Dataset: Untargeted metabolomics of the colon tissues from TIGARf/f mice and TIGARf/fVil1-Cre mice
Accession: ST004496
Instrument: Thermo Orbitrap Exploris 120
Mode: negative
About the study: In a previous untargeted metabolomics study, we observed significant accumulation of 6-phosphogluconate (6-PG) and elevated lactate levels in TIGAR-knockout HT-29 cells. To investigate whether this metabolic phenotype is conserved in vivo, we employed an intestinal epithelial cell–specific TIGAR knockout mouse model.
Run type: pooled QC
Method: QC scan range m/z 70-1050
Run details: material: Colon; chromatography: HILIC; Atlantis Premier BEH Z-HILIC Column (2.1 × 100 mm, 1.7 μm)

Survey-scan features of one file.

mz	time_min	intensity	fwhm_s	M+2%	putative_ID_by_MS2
143.991	1.90	4.7e5	10	-
119.947	1.92	3.3e5	8	-
88.040	1.92	2.6e5	12	-
85.004	1.93	7.3e5	8	-
117.056	1.94	9.1e5	3	-	C5H9O3-
89.024	1.94	8.6e5	12	-
120.032	1.94	3.8e5	10	-
89.024	1.96	8.6e5	2	-
267.073	1.98	3.1e6	3	1
352.050	1.98	5.0e5	3	-
349.076	1.98	4.1e5	2	-
673.410	1.98	2.9e5	7	11
85.004	2.09	9.8e5	9	-
112.052	2.09	7.7e5	74	-	C4H6N3O-
143.991	2.11	4.9e5	11	-
88.040	2.12	2.6e5	11	-
119.947	2.15	3.5e5	18	-
126.905	2.17	3.3e5	27	-
164.072	2.17	3.9e5	4	-	C9H10NO2-
83.025	2.18	3.6e5	3	-
83.025	2.20	4.5e5	10	-
120.032	2.20	3.8e5	8	-
112.052	2.21	7.4e5	2	-
143.991	2.21	5.1e5	10	-
116.929	2.24	3.5e5	14	-
85.004	2.24	9.0e5	5	-
112.052	2.26	7.5e5	5	-
134.047	2.28	3.1e5	6	-
88.040	2.28	2.7e5	8	-
130.087	2.29	1.2e6	4	-
119.947	2.31	3.4e5	6	-
85.004	2.37	9.2e5	10	-
143.991	2.38	5.7e5	9	-
119.947	2.39	3.6e5	10	-
166.018	2.44	3.8e5	2	-
83.025	2.45	4.4e5	13	-
126.905	2.47	2.9e5	9	-
130.087	2.48	6.4e5	3	-
85.004	2.55	7.2e5	3	-
116.929	2.55	3.9e5	5	-
143.991	2.56	5.8e5	6	-
89.024	2.57	1.1e6	17	-
85.004	2.59	9.4e5	4	-
143.991	2.59	5.6e5	4	-
83.025	2.59	4.7e5	10	-
112.052	2.64	8.2e5	57	-	C4H6N3O-
152.002	2.65	3.7e5	3	-	C3H6NO4S-
116.929	2.68	4.1e5	9	-
128.035	2.70	2.5e5	27	-
119.947	2.72	3.6e5	17	-
126.905	2.73	2.9e5	11	-
116.972	2.73	2.4e5	5	-
143.991	2.76	6.4e5	9	-
85.004	2.77	8.1e5	9	-
103.040	2.78	9.1e5	2	-
90.028	2.80	8.8e5	4	-
83.025	2.81	6.4e5	5	-
171.947	2.81	4.7e5	7	-
120.032	2.81	4.3e5	4	-
218.103	2.81	3.6e5	2	-
88.040	2.81	3.5e5	7	-
171.015	2.81	3.2e5	6	14
89.024	2.81	2.3e7	3	1
187.042	2.81	3.2e6	3	2
201.038	2.81	1.6e6	3	-
174.002	2.81	1.3e6	6	-
171.027	2.81	1.0e6	6	-
186.046	2.81	7.3e5	3	30
203.087	2.81	4.9e5	11	-
146.983	2.81	2.3e5	6	-
119.947	2.83	2.9e5	3	-
335.034	2.85	2.3e5	7	-
85.004	2.85	8.6e5	7	-
134.047	2.85	3.6e5	35	-	C5H4N5-
85.004	2.90	7.1e5	2	-
119.947	2.90	3.0e5	4	-
126.905	2.92	3.2e5	10	-
128.035	2.92	2.7e5	17	-
85.004	2.96	1.2e6	4	-
119.947	2.97	3.1e5	7	-
116.929	2.98	4.5e5	8	-
116.972	2.98	2.6e5	4	-
143.991	2.99	6.9e5	6	-
116.972	3.01	2.4e5	3	-
143.991	3.03	6.9e5	2	-
85.004	3.04	7.9e5	2	-
139.985	3.04	2.4e5	3	-	C2H6NO2S2-
116.072	3.05	6.9e5	3	-
119.947	3.08	3.5e5	6	-
116.929	3.10	4.8e5	11	-
85.004	3.11	8.8e5	5	-
88.041	3.11	2.9e5	4	-
116.972	3.11	3.0e5	6	-
93.021	3.13	2.6e5	14	-
119.947	3.15	3.7e5	5	-
283.029	3.16	3.0e5	38	-
116.972	3.17	2.8e5	3	-
85.004	3.18	9.6e5	11	-
114.056	3.21	6.8e5	3	-
217.003	3.22	1.1e6	71	-
128.035	3.22	2.5e5	20	-
143.991	3.24	8.0e5	18	-
387.026	3.25	5.9e5	37	4
223.020	3.25	5.0e5	38	-
119.947	3.26	3.3e5	3	-
89.024	3.27	1.8e6	15	-
88.040	3.29	3.2e5	14	-
116.972	3.29	3.1e5	9	-
119.947	3.30	3.7e5	7	-
180.067	3.30	3.6e5	3	-
551.032	3.31	2.7e5	35	-
116.929	3.33	5.0e5	11	-
469.029	3.33	3.2e5	36	-
85.004	3.34	9.0e5	6	-
181.072	3.37	4.8e5	3	-	C6H14O6 [M-H]-
305.023	3.40	7.8e5	37	-
143.991	3.41	8.0e5	2	-
88.040	3.43	3.0e5	7	-
83.025	3.44	5.5e5	15	-
128.035	3.44	4.1e5	11	-
116.972	3.46	4.1e5	3	-
94.925	3.48	2.3e5	1	-
92.928	3.48	8.0e5	1	-
121.944	3.48	4.1e5	3	-
209.949	3.50	9.8e7	2	14
137.892	3.50	6.6e5	4	-
201.802	3.50	3.0e5	4	-
202.079	3.50	4.6e6	3	-
203.087	3.50	2.6e6	3	-
201.071	3.50	1.3e6	3	-
203.074	3.50	5.5e5	2	-
88.040	3.50	3.5e5	34	-
154.881	3.50	3.3e5	3	-
202.803	3.50	3.2e5	3	-
812.393	3.50	2.6e5	3	-
792.424	3.50	2.3e5	3	-
94.925	3.51	4.9e6	1	-
93.021	3.51	1.7e6	2	-
150.887	3.51	7.2e5	3	-
145.027	3.51	5.8e5	3	-
80.002	3.51	5.4e5	2	-
80.965	3.51	4.3e5	2	-
197.958	3.51	3.7e5	2	-
146.867	3.51	3.7e5	2	-
96.020	3.51	3.6e5	3	-
146.035	3.51	3.6e5	3	-
219.845	3.51	3.4e5	4	-
574.568	3.51	3.2e5	3	-
161.022	3.51	3.1e5	4	-
518.606	3.51	2.8e5	3	-
104.013	3.51	2.7e5	2	-
284.775	3.51	2.2e5	3	-
92.928	3.52	7.4e6	2	-
120.032	3.52	3.0e6	2	-
194.906	3.52	2.6e6	2	-
268.801	3.52	2.3e6	3	-
168.832	3.52	1.4e6	3	-
266.804	3.52	1.2e6	3	-
232.925	3.52	1.2e6	2	-
276.932	3.52	1.2e6	2	-
180.860	3.52	1.2e6	2	-
96.922	3.52	1.1e6	2	-
210.842	3.52	9.2e5	3	-
178.859	3.52	8.2e5	2	-
152.884	3.52	7.9e5	3	-
208.845	3.52	7.4e5	3	-
84.991	3.52	5.3e5	3	-
306.076	3.52	5.0e5	2	-
312.908	3.52	4.9e5	2	-
195.906	3.52	4.1e5	2	-
328.757	3.52	3.8e5	3	-
578.562	3.52	3.6e5	3	-
504.629	3.52	3.5e5	3	-
576.565	3.52	3.4e5	3	-
326.760	3.52	3.3e5	3	-
206.974	3.52	3.3e5	5	-
208.935	3.52	3.3e5	2	-
238.913	3.52	3.3e5	3	-
460.648	3.52	3.2e5	3	-
558.594	3.52	3.0e5	3	-
500.635	3.52	3.0e5	3	-
144.870	3.52	3.0e5	2	-
118.016	3.52	3.0e5	4	-
119.024	3.52	2.9e5	1	-
255.822	3.52	2.8e5	4	-
154.934	3.52	2.7e5	3	-
275.935	3.52	2.6e5	2	-
232.965	3.52	2.5e5	3	-
580.559	3.52	2.4e5	2	-
182.930	3.52	3.3e7	3	45
155.911	3.52	2.0e7	2	81
163.840	3.52	1.3e7	3	-
165.837	3.52	1.2e7	3	-
164.839	3.52	9.2e6	3	-
162.842	3.52	8.6e6	3	-
130.889	3.52	8.3e6	2	36
128.892	3.52	7.4e6	2	-
166.835	3.52	4.8e6	3	-
167.834	3.52	4.2e6	3	-
159.905	3.52	4.2e6	2	7
